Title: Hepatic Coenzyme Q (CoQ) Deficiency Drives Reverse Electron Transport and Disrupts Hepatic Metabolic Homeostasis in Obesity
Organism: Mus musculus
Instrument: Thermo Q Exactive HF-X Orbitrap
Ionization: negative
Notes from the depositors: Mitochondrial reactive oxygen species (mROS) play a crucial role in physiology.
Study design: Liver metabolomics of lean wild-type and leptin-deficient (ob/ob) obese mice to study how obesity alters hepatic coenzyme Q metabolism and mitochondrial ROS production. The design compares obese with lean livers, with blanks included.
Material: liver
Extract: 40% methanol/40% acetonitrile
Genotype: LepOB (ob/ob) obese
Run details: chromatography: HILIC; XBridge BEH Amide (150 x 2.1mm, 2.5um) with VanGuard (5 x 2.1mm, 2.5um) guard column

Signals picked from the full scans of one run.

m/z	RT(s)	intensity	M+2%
179.919	90	3.5e6	45
135.929	90	6.8e5	46
514.285	90	4.4e5	-
268.851	90	3.9e5	88
149.945	90	3.5e5	-
155.874	91	4.8e6	77
159.870	91	6.7e5	-
244.807	91	5.4e5	-
246.805	91	5.2e5	-
201.822	99	2.8e5	-
156.912	103	4.0e5	-
112.923	105	2.3e5	-
119.017	106	3.4e5	-
269.890	106	2.6e5	95
186.104	107	1.7e6	-
94.981	107	1.0e6	-
283.264	107	8.4e5	-
172.958	107	4.0e5	-
247.843	107	2.5e5	-
233.030	107	2.3e5	-
245.845	107	2.2e5	-
255.233	108	1.6e6	1
227.202	110	1.7e6	-
293.176	110	1.1e6	-
229.181	110	5.7e5	-
199.171	110	3.6e5	-
171.139	110	2.4e5	-
885.553	111	4.8e6	17
554.347	111	2.0e6	-
582.378	111	1.3e6	-
762.511	111	1.3e6	-
816.578	111	1.2e6	-
844.611	111	1.1e6	14
766.542	111	9.5e5	11
498.290	111	6.9e5	-
864.580	111	6.9e5	-
157.124	111	6.8e5	-
818.595	111	6.6e5	14
868.611	111	5.5e5	-
764.527	111	5.4e5	-
842.596	111	5.3e5	-
143.108	111	5.3e5	-
883.538	111	4.8e5	-
452.279	111	4.8e5	-
480.310	111	4.7e5	-
857.522	111	4.7e5	-
840.580	111	4.3e5	-
834.532	111	4.1e5	14
398.101	111	4.1e5	31
412.117	111	4.1e5	30
790.543	111	3.9e5	12
788.526	111	3.8e5	-
738.510	111	3.6e5	-
145.087	111	3.3e5	-
870.627	111	2.9e5	15
810.532	111	2.8e5	8
129.092	111	2.7e5	-
512.269	112	3.0e5	-
223.799	114	9.4e5	-
221.801	114	7.2e5	-
225.796	114	3.9e5	-
180.957	115	3.9e5	46
121.030	115	3.4e5	-
115.077	115	2.8e5	-
112.923	116	3.7e5	-
619.290	116	2.4e5	-
514.284	118	2.7e6	4
156.912	118	6.7e5	-
89.024	118	4.1e5	-
241.083	118	2.8e5	-
158.910	118	2.2e5	-
599.320	119	3.4e5	-
131.072	119	3.1e5	-
178.815	120	5.6e6	-
176.818	120	3.2e6	-
180.813	120	2.7e6	-
222.765	120	1.5e6	-
224.763	120	1.2e6	-
202.860	120	7.2e5	-
80.917	120	7.1e5	-
220.767	120	6.9e5	-
78.919	120	5.4e5	-
200.862	120	4.9e5	-
182.811	120	4.5e5	-
169.850	120	3.3e5	-
226.761	120	2.4e5	-
167.852	120	2.3e5	-
94.981	123	1.0e6	-
174.017	123	5.2e5	-
142.020	123	4.9e5	-
155.002	123	4.5e5	-
119.017	123	3.2e5	-
140.987	124	2.6e5	-
269.890	126	2.7e5	-
271.888	126	2.4e5	-
172.958	127	6.7e5	-
99.006	130	2.2e5	-
71.014	133	2.7e5	-
116.929	135	6.6e5	-
197.032	135	5.3e5	-
138.860	135	3.9e5	-
412.117	136	8.8e6	33
604.144	136	7.8e5	-
245.845	136	5.5e5	107
295.031	136	3.7e5	-
119.017	136	2.8e5	-
586.133	136	2.6e5	-
494.120	136	2.2e5	27
254.015	138	1.7e6	2
117.056	138	8.8e5	-
233.030	138	5.8e5	-
236.005	138	5.5e5	-
253.031	138	3.2e5	-
172.098	138	2.7e5	-
606.140	138	2.4e5	-
85.029	138	2.3e5	-
129.019	139	1.6e6	-
190.036	139	1.5e6	1
112.988	139	7.1e5	-
111.009	139	6.9e5	-
99.009	139	5.7e5	-
364.052	139	5.2e5	-
145.014	139	3.1e5	-
191.020	139	2.7e5	-
173.009	140	2.9e6	1
347.026	140	8.2e5	-
102.020	140	6.1e5	-
365.036	140	3.5e5	-
147.030	140	3.4e5	-
290.945	142	5.0e5	-
85.030	142	2.2e5	-
230.766	143	4.2e5	-
127.948	144	6.6e5	-
232.764	144	6.2e5	-
299.006	144	5.1e5	-
234.762	144	4.1e5	-
174.993	146	6.2e5	-
156.912	146	5.1e5	-
223.020	146	2.5e5	-
116.972	148	3.0e5	-
71.014	150	3.4e6	1
226.013	150	2.7e6	31
73.029	150	9.2e5	-
99.009	150	5.6e5	-
155.874	150	4.2e5	-
229.997	150	2.5e5	-
223.799	151	1.0e6	-
167.837	152	1.6e6	-
101.061	152	2.4e5	-
138.860	154	6.2e5	-
398.101	154	4.9e5	25
134.047	154	2.2e5	-
302.066	155	3.7e5	31
243.062	158	3.8e5	-
169.834	159	4.4e6	-
167.837	159	3.2e6	-
123.902	159	1.9e6	40
171.832	159	1.7e6	-
136.892	159	9.3e5	-
279.039	159	6.6e5	30
173.829	159	4.2e5	-
197.808	159	3.2e5	-
127.897	159	3.1e5	-
195.811	159	2.8e5	-
132.868	160	1.6e7	-
226.997	160	1.2e7	33
142.999	160	6.6e6	1
136.863	160	5.9e6	-
208.986	160	3.9e6	32
134.895	160	2.8e6	-
138.860	160	7.6e5	-
99.009	160	5.3e5	-
129.019	160	5.0e5	-
135.895	160	3.2e5	-
96.970	160	3.1e5	-
134.866	161	1.7e7	-
164.840	161	1.7e6	-
165.837	161	1.4e6	-
96.922	161	5.5e5	-
166.837	161	4.0e5	-
268.801	161	3.8e5	-
164.838	161	3.5e5	-
266.804	161	2.6e5	-
270.798	161	2.3e5	-
92.928	163	4.7e6	-
94.925	163	3.1e6	-
144.870	163	2.5e6	-
146.867	163	2.5e6	-
162.843	163	1.9e6	-
163.840	163	1.4e6	-
221.801	163	8.3e5	-
130.889	163	8.1e5	31
192.959	163	7.7e5	30
128.892	163	7.5e5	-
148.864	163	7.2e5	-
262.784	163	6.4e5	-
166.835	163	5.9e5	-
225.796	163	4.7e5	-
166.018	163	4.7e5	-
264.781	163	4.2e5	-
204.825	163	4.1e5	-
260.787	163	3.8e5	-
168.914	163	3.5e5	-
208.935	163	3.2e5	-
150.887	163	2.5e5	-
152.884	163	2.4e5	-
245.013	163	2.4e5	-
202.828	164	3.3e5	-
168.832	164	2.4e5	-
134.895	165	2.4e6	-
134.895	168	1.6e6	-
103.040	168	3.2e5	-
139.985	171	2.4e6	-
138.860	171	7.7e5	-
142.020	171	5.5e5	-
103.040	171	4.7e5	-
155.874	171	3.9e5	-
156.912	171	3.3e5	-
101.061	171	2.2e5	-
398.101	173	5.9e6	31
116.929	173	3.1e5	-
124.991	175	3.5e6	4
157.037	176	3.5e6	-
129.019	176	4.3e5	-
114.031	176	3.4e5	-
112.923	176	2.5e5	-
239.040	176	2.3e5	-
174.993	181	5.9e5	-
116.929	183	5.4e5	-
158.910	183	2.2e5	-
230.766	187	9.2e5	-
112.923	189	3.6e5	-
234.762	194	1.2e6	-
236.759	195	3.5e5	-
194.906	195	2.6e5	-
245.845	196	6.1e5	103
156.912	198	6.6e5	-
299.006	198	5.2e5	-
180.957	198	3.3e5	-
119.017	198	2.8e5	-
99.006	199	2.6e5	-
254.982	200	1.8e6	3
194.906	206	2.8e5	-
186.923	209	1.8e6	52
190.918	209	2.3e5	-
101.061	209	2.2e5	-
89.024	210	3.2e7	1
201.038	210	2.3e6	1
171.028	210	1.7e6	-
90.028	210	1.1e6	-
103.040	210	1.0e6	-
247.014	210	5.8e5	-
277.854	210	4.0e5	-
275.855	210	3.3e5	-
138.860	210	2.6e5	-
151.026	211	6.0e5	-
189.041	219	4.7e5	-
203.083	227	4.6e5	-
230.766	228	8.6e5	-
218.103	229	5.1e5	-
116.929	232	5.2e5	-
119.035	232	3.4e5	-
180.957	232	3.3e5	-
164.072	235	1.4e6	-
232.764	236	2.0e6	-
230.766	236	1.2e6	-
172.958	236	1.0e6	-
247.843	236	6.7e5	-
245.845	236	6.3e5	-
142.020	236	6.1e5	-
112.923	236	4.1e5	-
138.860	236	3.5e5	-
269.890	236	3.2e5	91
223.020	236	3.0e5	-
243.062	236	2.8e5	-
158.911	236	2.6e5	-
249.841	236	2.5e5	-
212.091	247	3.6e5	-
130.088	248	3.0e6	-
119.035	251	6.3e5	23
182.032	254	4.0e5	-
181.029	255	4.7e5	-
259.013	255	3.2e5	-
123.902	256	9.9e5	-
114.936	256	4.1e5	-
128.035	258	1.5e6	-
99.006	258	5.6e5	-
194.906	258	3.5e5	-
181.010	258	3.4e5	-
204.971	258	3.0e5	-
146.046	259	1.0e6	-
151.061	259	4.5e5	-
94.981	261	1.3e6	-
119.017	262	3.7e5	-
164.000	262	2.5e5	-
98.972	264	4.3e5	-
147.947	265	4.1e5	46
232.764	265	3.4e5	-
418.001	265	2.8e5	-
124.032	265	2.8e5	-
230.766	265	2.6e5	-
234.762	265	2.4e5	-
103.957	265	2.2e5	-
123.982	266	2.9e5	-
101.061	266	2.9e5	-
249.022	267	2.9e6	9
125.007	267	5.2e5	-
126.012	267	4.2e5	-
499.051	267	3.1e5	-
123.983	267	2.6e5	-
312.087	267	2.5e5	-
521.033	267	2.4e5	21
187.073	268	2.0e6	1
206.011	268	1.2e6	-
124.033	268	3.2e5	-
89.024	268	3.1e5	-
123.931	268	2.5e5	-
125.004	268	2.4e5	-
134.865	275	3.7e6	-
130.087	276	2.9e6	-
98.972	277	4.6e5	-
101.061	279	3.0e5	-
73.029	282	1.0e6	-
172.958	282	9.8e5	-
119.017	282	4.8e5	4
89.024	282	2.9e5	-
101.061	282	2.8e5	-
194.906	282	2.7e5	-
154.947	282	2.4e5	-
135.030	286	2.4e5	-
126.012	286	2.2e5	-
136.863	288	1.1e6	-
96.976	288	4.8e5	-
154.947	288	2.3e5	-
98.972	290	3.5e5	-
174.954	290	2.7e5	-
375.950	290	2.6e5	-
142.020	294	5.0e5	-
89.024	294	4.5e5	-
155.874	294	2.7e5	-
273.000	294	2.5e5	-
271.004	295	3.1e6	-
297.973	295	8.3e5	31
126.011	295	4.4e5	-
148.044	295	2.2e5	-
124.032	297	2.7e5	-
89.024	299	4.6e5	-
124.007	302	6.7e7	5
125.011	302	1.5e6	-
79.957	302	1.2e6	-
125.007	303	5.3e5	-
249.022	304	2.3e6	8
123.982	304	3.3e5	-
124.033	307	2.9e5	-
281.997	309	6.9e5	-
125.007	309	5.2e5	-
346.990	309	2.2e5	-
135.030	310	8.5e5	-
125.004	310	2.6e5	-
123.983	310	2.6e5	-
119.017	312	2.9e5	-
172.958	314	9.8e5	-
180.067	316	3.3e5	-
116.929	317	7.3e5	-
194.906	319	3.9e5	-
98.972	321	6.1e5	-
136.863	323	2.6e6	-
242.052	324	5.0e5	-
138.860	324	2.6e5	-
116.072	327	2.8e6	-
296.135	327	6.4e5	-
198.075	327	2.5e5	-
181.072	327	2.4e5	-
187.072	328	2.3e6	1
96.976	329	6.2e5	-
95.014	329	3.4e5	-
217.003	331	8.9e6	1
132.868	331	7.2e6	-
215.033	331	5.2e6	32
156.912	331	1.0e6	29
223.799	331	3.8e5	-
98.972	331	3.4e5	-
264.072	331	3.2e5	-
179.056	332	2.2e7	1
89.024	332	7.1e6	-
113.024	332	5.6e6	1
239.077	332	3.8e6	2
161.046	332	3.6e6	1
71.014	332	3.5e6	-
119.035	332	3.4e6	4
101.024	332	3.0e6	1
143.035	332	2.4e6	1
359.120	332	2.1e6	2
131.035	332	9.5e5	-
85.030	332	7.3e5	-
87.009	332	7.3e5	6
149.046	332	6.7e5	-
366.109	332	4.1e5	-
221.801	332	3.8e5	-
225.796	332	2.2e5	-
